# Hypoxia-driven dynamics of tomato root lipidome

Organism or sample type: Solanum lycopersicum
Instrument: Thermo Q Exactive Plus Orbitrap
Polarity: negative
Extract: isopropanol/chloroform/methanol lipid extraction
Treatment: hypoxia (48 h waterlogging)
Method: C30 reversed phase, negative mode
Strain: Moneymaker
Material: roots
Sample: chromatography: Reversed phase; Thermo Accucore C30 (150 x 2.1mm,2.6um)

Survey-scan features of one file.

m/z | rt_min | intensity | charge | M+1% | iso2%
338.8576 | 25.49 | 6.6e4 | - | - | -
284.8671 | 25.49 | 6.4e4 | - | - | -
118.9229 | 25.50 | 2.5e5 | - | - | -
113.0227 | 25.50 | 2.2e5 | - | - | -
319.8727 | 25.50 | 6.7e4 | - | - | -
113.9249 | 25.51 | 3.0e5 | - | - | -
210.9159 | 25.51 | 1.4e5 | - | - | -
214.9088 | 25.51 | 7.1e4 | - | - | -
156.9800 | 25.51 | 4.3e5 | - | - | -
160.9173 | 25.51 | 3.3e5 | - | - | -
117.9177 | 25.51 | 1.9e5 | - | - | -
100.9245 | 25.51 | 1.8e5 | - | - | -
259.9007 | 25.51 | 1.6e5 | - | - | -
330.8570 | 25.51 | 1.0e5 | - | - | -
332.8551 | 25.51 | 8.8e4 | - | - | -
274.8958 | 25.51 | 8.2e4 | - | - | -
118.9352 | 25.51 | 7.6e4 | - | - | -
117.9273 | 25.53 | 5.6e5 | - | - | -
200.8582 | 25.53 | 3.1e5 | - | - | -
335.8561 | 25.53 | 9.2e4 | - | - | -
256.9063 | 25.53 | 8.6e4 | - | - | -
133.9224 | 25.54 | 2.6e5 | - | - | -
113.0235 | 25.54 | 2.2e5 | - | - | -
334.8548 | 25.54 | 1.2e5 | - | - | -
112.9804 | 25.56 | 2.1e5 | - | - | -
112.9461 | 25.56 | 2.0e5 | - | - | -
208.8482 | 25.56 | 8.2e4 | - | - | -
136.8904 | 25.58 | 2.4e5 | - | - | -
135.8936 | 25.59 | 8.4e4 | - | - | -
882.6961 | 25.59 | 7.5e4 | 1 | 63 | -
724.6832 | 25.63 | 7.0e4 | 1 | 58 | -
913.7142 | 25.66 | 3.0e5 | - | - | -
112.9450 | 25.66 | 1.9e5 | - | - | -
693.6195 | 25.69 | 2.1e5 | 1 | 55 | 13
914.7176 | 25.69 | 1.8e5 | 1 | 39 | 10
210.8484 | 25.69 | 9.4e4 | - | - | -
212.8491 | 25.70 | 1.5e5 | - | - | -
214.8459 | 25.70 | 6.4e4 | - | - | -
209.8493 | 25.71 | 9.7e4 | - | - | -
117.9350 | 25.72 | 4.9e5 | - | - | -
